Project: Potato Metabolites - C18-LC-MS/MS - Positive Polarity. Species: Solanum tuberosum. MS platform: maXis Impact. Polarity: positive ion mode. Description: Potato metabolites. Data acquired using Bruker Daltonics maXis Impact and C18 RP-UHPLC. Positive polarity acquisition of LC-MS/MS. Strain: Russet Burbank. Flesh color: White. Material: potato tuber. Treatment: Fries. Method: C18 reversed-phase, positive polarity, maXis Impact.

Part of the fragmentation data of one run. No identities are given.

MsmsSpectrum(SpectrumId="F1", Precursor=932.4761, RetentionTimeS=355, mass_to_charge=[131.0853, 145.0491, 201.0525, 227.0999, 317.0598, 706.4478, 892.5098, 909.7413, 914.4750, 932.4716], rel=[969, 1250, 1156, 969, 1625, 1078, 1344, 1110, 1266, 10000])

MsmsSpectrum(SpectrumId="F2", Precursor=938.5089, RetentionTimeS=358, mass_to_charge=[129.0559, 189.0747, 380.3303, 398.3415, 734.4495, 894.5189, 895.5222, 896.5131, 936.5006, 938.5089], rel=[105, 135, 134, 125, 82, 675, 427, 155, 93, 10000])

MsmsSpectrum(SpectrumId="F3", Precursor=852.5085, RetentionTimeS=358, mass_to_charge=[116.0675, 136.0787, 177.0605, 233.0572, 713.3735, 764.6946, 799.2038, 850.3211, 850.4958, 852.5056], rel=[238, 257, 210, 245, 253, 265, 210, 230, 2091, 10000])

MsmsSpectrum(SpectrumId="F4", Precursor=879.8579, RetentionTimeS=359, mass_to_charge=[120.0800, 166.0854, 169.1364, 185.0966, 188.0689, 217.1319, 245.1380, 368.7096, 748.3483, 751.7354], rel=[10000, 5815, 6978, 6357, 5737, 6978, 5659, 6743, 6357, 5967])

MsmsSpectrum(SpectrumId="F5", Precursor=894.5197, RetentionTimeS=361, mass_to_charge=[136.0749, 892.5103, 894.5208], rel=[58, 131, 10000])

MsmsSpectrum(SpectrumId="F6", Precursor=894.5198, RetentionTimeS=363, mass_to_charge=[894.3037, 894.5204, 894.7231, 894.8051], rel=[62, 10000, 61, 55])

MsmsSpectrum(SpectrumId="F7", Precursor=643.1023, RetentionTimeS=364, mass_to_charge=[120.0799, 129.1022, 136.0745, 193.0966, 217.1333, 218.1493, 219.1486, 237.1375, 245.1284, 247.1418], rel=[4172, 7993, 8560, 9688, 7427, 5049, 3840, 2612, 10000, 5635])

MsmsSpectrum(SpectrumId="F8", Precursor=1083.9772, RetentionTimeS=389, mass_to_charge=[86.0977, 116.0706, 120.0797, 136.0754, 143.1164, 187.1434, 229.1562, 284.1435, 1054.9442, 1083.9854], rel=[3181, 10000, 3286, 3662, 2089, 2852, 4060, 1902, 1925, 2454])

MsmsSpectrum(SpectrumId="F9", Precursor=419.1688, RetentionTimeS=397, mass_to_charge=[91.0548, 109.0688, 119.0494, 120.0507, 145.0729, 148.0626, 159.0172, 181.1578, 198.0982, 266.9574], rel=[1504, 815, 10000, 1051, 797, 1069, 797, 906, 797, 851])

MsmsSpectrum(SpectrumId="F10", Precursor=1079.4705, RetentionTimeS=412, mass_to_charge=[116.0717, 120.0791, 136.0775, 187.1407, 205.0674, 215.1400, 229.1515, 272.1652, 1049.4711, 1077.7141], rel=[10000, 2482, 2435, 2208, 1392, 1285, 3418, 1377, 1437, 1967])

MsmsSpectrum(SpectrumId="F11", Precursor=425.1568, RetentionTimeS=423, mass_to_charge=[86.0947, 91.0551, 119.0464, 121.0613, 123.0733, 190.0677, 191.1190, 207.9532, 305.1727, 425.1562], rel=[588, 660, 1083, 702, 692, 619, 578, 557, 692, 10000])

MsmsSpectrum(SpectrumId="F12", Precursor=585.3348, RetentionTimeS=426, mass_to_charge=[123.1172, 124.1214, 145.0505, 202.1082, 324.2162, 371.2189, 372.2207, 397.2382, 409.1648, 585.3323], rel=[3584, 1378, 1570, 8340, 3660, 10000, 1333, 1200, 2474, 4563])

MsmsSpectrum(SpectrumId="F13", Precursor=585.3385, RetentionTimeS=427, mass_to_charge=[81.0710, 123.1165, 159.0652, 202.1066, 216.1221, 217.1252, 242.1397, 371.2150, 409.1615, 585.3356], rel=[679, 1243, 915, 840, 10000, 696, 817, 1082, 788, 1410])

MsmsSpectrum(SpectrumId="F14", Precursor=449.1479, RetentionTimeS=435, mass_to_charge=[83.0701, 98.9944, 227.0471, 233.0514, 237.1182, 337.0232, 338.0255, 355.0334, 393.0857, 394.0783], rel=[1460, 1681, 1217, 1239, 1283, 10000, 1283, 1748, 4536, 1748])

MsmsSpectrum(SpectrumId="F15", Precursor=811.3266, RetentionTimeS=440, mass_to_charge=[156.9480, 189.1286, 207.1169, 409.1619, 410.1648, 411.1708, 425.1451, 426.1492, 427.1362, 428.1772], rel=[331, 363, 308, 10000, 2117, 584, 8384, 2067, 934, 304])

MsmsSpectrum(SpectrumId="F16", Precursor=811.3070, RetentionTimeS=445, mass_to_charge=[88.0204, 110.0720, 129.1020, 137.0608, 187.1024, 275.2025, 409.1616, 425.1356, 426.1377, 427.1342], rel=[783, 587, 671, 559, 652, 606, 1854, 10000, 3635, 1920])

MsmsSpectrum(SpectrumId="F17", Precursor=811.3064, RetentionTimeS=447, mass_to_charge=[86.0946, 110.0719, 116.0740, 120.0812, 172.0720, 177.1004, 409.1616, 425.1356, 426.1414, 466.2699], rel=[1366, 2268, 1694, 2759, 1694, 1885, 4509, 10000, 3169, 1584])

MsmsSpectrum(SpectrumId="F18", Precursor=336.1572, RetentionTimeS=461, mass_to_charge=[112.0880, 123.1144, 124.1109, 136.0525, 137.0552, 138.0485, 140.0684, 162.0669, 202.0999, 242.1358], rel=[1194, 1833, 10000, 8936, 1343, 3262, 1088, 1705, 1172, 1898])

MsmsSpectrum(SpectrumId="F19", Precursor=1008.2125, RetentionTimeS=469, mass_to_charge=[139.0348, 331.1331, 387.1902, 409.1743, 476.0281, 477.9936, 622.0291, 623.0314, 624.0319, 909.1174], rel=[415, 876, 692, 1768, 461, 392, 10000, 1691, 407, 392])

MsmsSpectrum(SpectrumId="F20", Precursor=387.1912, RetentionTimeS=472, mass_to_charge=[119.0561, 145.0561, 147.1185, 175.0154, 176.0205, 207.0482, 227.0460, 231.0751, 275.0664, 331.1300], rel=[1271, 1420, 1038, 10000, 2563, 1080, 1504, 2966, 3325, 5234])

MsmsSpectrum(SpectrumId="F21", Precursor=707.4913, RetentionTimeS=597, mass_to_charge=[147.0794, 230.0199, 249.1310, 264.2612, 301.0567, 321.0746, 408.0426, 622.0330, 650.6082, 707.4869], rel=[1000, 1189, 811, 792, 944, 1057, 887, 1000, 1000, 10000])

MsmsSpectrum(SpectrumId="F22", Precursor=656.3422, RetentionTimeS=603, mass_to_charge=[98.9855, 162.0770, 163.0835, 261.0366, 280.2670, 298.2844, 552.4970, 553.5004, 635.2986, 636.2898], rel=[1494, 5596, 1415, 10000, 2808, 1793, 5142, 4641, 1434, 1573])

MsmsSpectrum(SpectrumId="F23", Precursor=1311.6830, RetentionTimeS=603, mass_to_charge=[162.0769, 261.0391, 552.4998, 553.5016, 554.5043, 598.1373, 1149.6234, 1150.6263, 1151.6338, 1311.6793], rel=[1382, 2996, 10000, 3965, 1321, 2703, 2064, 2064, 1002, 2332])

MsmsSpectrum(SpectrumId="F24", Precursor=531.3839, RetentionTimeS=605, mass_to_charge=[123.0459, 144.0784, 203.0496, 208.1054, 211.0761, 249.0653, 257.9035, 293.2085, 303.8753, 531.3867], rel=[1305, 998, 1190, 845, 748, 672, 691, 845, 672, 10000])

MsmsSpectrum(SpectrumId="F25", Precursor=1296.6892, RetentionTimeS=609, mass_to_charge=[162.0757, 261.0370, 536.5029, 537.5061, 538.5122, 598.1349, 760.1782, 1133.6362, 1133.6523, 1296.6824], rel=[1472, 3154, 10000, 4260, 1508, 2437, 1744, 1201, 1455, 1104])

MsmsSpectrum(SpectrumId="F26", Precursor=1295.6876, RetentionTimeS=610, mass_to_charge=[162.0777, 261.0387, 298.2736, 536.5021, 537.5087, 538.5087, 598.1390, 760.1960, 1133.6276, 1295.6758], rel=[849, 2335, 637, 10000, 3359, 834, 1105, 959, 2700, 739])

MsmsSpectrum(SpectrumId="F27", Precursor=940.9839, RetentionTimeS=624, mass_to_charge=[145.0484, 162.0752, 261.0336, 324.1271, 486.1778, 664.6223, 665.6284, 666.6315, 760.1858, 922.2490], rel=[3274, 7153, 1704, 6011, 3677, 10000, 5850, 1816, 1951, 3811])

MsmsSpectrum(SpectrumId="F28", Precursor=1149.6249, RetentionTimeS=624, mass_to_charge=[162.0732, 261.0337, 530.5437, 552.4949, 553.5021, 554.5034, 598.1371, 599.1467, 732.6691, 1149.6313], rel=[3459, 1616, 1012, 10000, 6025, 1103, 2054, 1103, 876, 1752])

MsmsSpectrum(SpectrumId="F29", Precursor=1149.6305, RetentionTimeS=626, mass_to_charge=[162.0753, 261.0373, 280.2624, 298.2770, 552.4971, 553.5019, 554.5034, 598.1393, 599.1436, 1149.6255], rel=[1482, 2222, 346, 560, 10000, 4590, 839, 1680, 406, 1558])

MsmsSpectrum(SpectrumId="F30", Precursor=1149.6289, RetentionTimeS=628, mass_to_charge=[162.0756, 261.0367, 298.2738, 552.4980, 553.5006, 554.5035, 598.1403, 1149.6337], rel=[1447, 1918, 476, 10000, 4512, 882, 1478, 1287])

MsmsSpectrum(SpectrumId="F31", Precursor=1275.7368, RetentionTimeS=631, mass_to_charge=[81.0367, 96.0472, 186.0757, 204.0866, 518.5090, 598.1345, 636.5900, 637.5966, 638.6048, 664.6145], rel=[1252, 1252, 1088, 1437, 1355, 1478, 10000, 2527, 1992, 1376])

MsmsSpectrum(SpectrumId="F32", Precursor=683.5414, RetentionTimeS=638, mass_to_charge=[239.0942, 306.0140, 333.3861, 353.2670, 354.2670, 355.2692, 365.1149, 533.1210, 622.0282, 623.0283], rel=[1085, 1273, 1179, 10000, 3704, 967, 991, 1061, 3938, 1486])

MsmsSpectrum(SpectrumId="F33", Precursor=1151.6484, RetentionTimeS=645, mass_to_charge=[162.0758, 261.0354, 554.5126, 555.5158, 556.5239, 557.5302, 598.1413, 599.1403, 620.1105, 1151.6410], rel=[826, 2764, 10000, 4490, 799, 688, 1818, 753, 698, 2754])

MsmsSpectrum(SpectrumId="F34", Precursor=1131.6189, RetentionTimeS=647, mass_to_charge=[162.0726, 261.0368, 262.2553, 516.4741, 517.4814, 534.4891, 535.4899, 598.1347, 599.1494, 1131.6240], rel=[2910, 6025, 4539, 5938, 2642, 10000, 5591, 3604, 2076, 3127])

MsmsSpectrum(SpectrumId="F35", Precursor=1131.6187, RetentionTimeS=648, mass_to_charge=[162.0759, 261.0371, 262.2522, 516.4760, 517.4785, 534.4866, 535.4896, 598.1368, 952.5398, 1131.6168], rel=[2246, 2454, 2556, 5791, 1511, 10000, 3154, 2844, 1340, 2554])

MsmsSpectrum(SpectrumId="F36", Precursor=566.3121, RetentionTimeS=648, mass_to_charge=[109.0296, 144.0658, 162.0764, 245.2261, 261.0353, 262.2520, 263.2544, 498.4615, 516.4746, 517.4785], rel=[1057, 855, 2939, 825, 2632, 10000, 1869, 800, 4302, 1558])

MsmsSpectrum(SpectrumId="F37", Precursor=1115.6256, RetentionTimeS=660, mass_to_charge=[132.9923, 162.0754, 261.0389, 500.4833, 501.4832, 518.4893, 519.4935, 598.1406, 936.5619, 1115.6125], rel=[819, 1724, 2098, 2235, 1877, 10000, 3601, 1741, 1912, 1638])

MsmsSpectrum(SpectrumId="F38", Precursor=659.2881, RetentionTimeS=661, mass_to_charge=[126.0582, 138.0573, 215.0317, 391.1732, 583.2595, 584.2463, 639.3120, 644.6227, 654.1179, 659.2881], rel=[889, 610, 623, 991, 572, 966, 648, 584, 546, 10000])

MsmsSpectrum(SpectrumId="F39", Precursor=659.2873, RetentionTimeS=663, mass_to_charge=[92.0578, 138.0536, 281.2697, 391.1584, 522.3507, 582.2380, 583.2456, 639.3181, 640.3157, 659.2864], rel=[199, 183, 191, 263, 227, 227, 327, 307, 243, 10000])

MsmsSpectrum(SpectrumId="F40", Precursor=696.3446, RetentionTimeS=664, mass_to_charge=[129.0730, 134.9577, 221.0741, 337.0236, 525.1869, 581.2432, 582.2484, 637.3004, 638.3134, 659.2824], rel=[1025, 930, 945, 1666, 1810, 3542, 1186, 3799, 1506, 10000])

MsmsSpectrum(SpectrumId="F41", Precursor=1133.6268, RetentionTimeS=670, mass_to_charge=[162.0731, 261.0372, 264.2684, 265.2716, 518.4943, 519.5044, 536.4991, 537.5109, 598.1367, 1133.6373], rel=[2515, 3704, 2028, 1696, 4932, 1949, 10000, 4932, 3508, 2184])

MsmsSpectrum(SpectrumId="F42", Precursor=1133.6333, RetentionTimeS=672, mass_to_charge=[162.0786, 261.0370, 264.2714, 265.2698, 518.4922, 536.5035, 537.5099, 598.1349, 955.5569, 1133.6300], rel=[4607, 5532, 3369, 1309, 5234, 10000, 3474, 2408, 1344, 1832])

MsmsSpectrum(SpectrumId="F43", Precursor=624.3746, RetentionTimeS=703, mass_to_charge=[331.9526, 393.9725, 415.9733, 455.9864, 475.9906, 477.9918, 540.0047, 558.0178, 622.0284], rel=[373, 446, 369, 461, 416, 654, 1715, 615, 10000])

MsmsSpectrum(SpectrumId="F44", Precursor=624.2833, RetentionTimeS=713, mass_to_charge=[393.9701, 413.9740, 455.9848, 475.9923, 477.9874, 540.0044, 558.0145, 622.0286], rel=[555, 385, 319, 555, 505, 1472, 566, 10000])

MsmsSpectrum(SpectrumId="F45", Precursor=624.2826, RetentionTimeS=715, mass_to_charge=[331.9528, 393.9707, 413.9781, 475.9913, 477.9872, 540.0061, 541.0053, 558.0167, 622.0283], rel=[434, 503, 349, 596, 667, 1533, 454, 641, 10000])

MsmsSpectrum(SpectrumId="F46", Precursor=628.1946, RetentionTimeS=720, mass_to_charge=[223.0630, 225.0453, 267.0000, 281.0503, 285.0101, 286.0183, 299.0629, 355.0688, 356.0711, 359.0273], rel=[5186, 3467, 2529, 2771, 2529, 1876, 4226, 10000, 4468, 2107])

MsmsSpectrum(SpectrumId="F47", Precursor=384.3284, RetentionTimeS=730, mass_to_charge=[117.9799, 122.1036, 132.0460, 162.9731, 176.9762, 201.8598, 302.0790, 305.9201, 382.3304, 384.3298], rel=[1434, 880, 1090, 861, 956, 765, 803, 1052, 956, 10000])

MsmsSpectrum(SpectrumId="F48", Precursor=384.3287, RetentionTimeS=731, mass_to_charge=[105.0530, 120.0470, 128.0471, 147.0963, 148.0916, 162.0732, 215.0112, 281.2996, 354.1089, 384.3292], rel=[784, 953, 995, 763, 763, 1017, 1017, 826, 805, 10000])

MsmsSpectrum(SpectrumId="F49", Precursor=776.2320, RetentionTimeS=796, mass_to_charge=[223.0656, 285.0059, 297.0777, 299.0609, 355.0681, 356.0746, 359.0263, 371.1012, 415.0483, 429.0840], rel=[5430, 3350, 2754, 4077, 10000, 4026, 4104, 3247, 3247, 3689])

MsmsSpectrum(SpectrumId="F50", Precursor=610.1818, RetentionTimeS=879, mass_to_charge=[221.0830, 222.0904, 239.0948, 281.0539, 285.0081, 299.0608, 355.0682, 356.0697, 415.0399, 418.9963], rel=[6460, 2942, 3359, 3003, 3181, 5107, 10000, 3420, 2625, 2683])
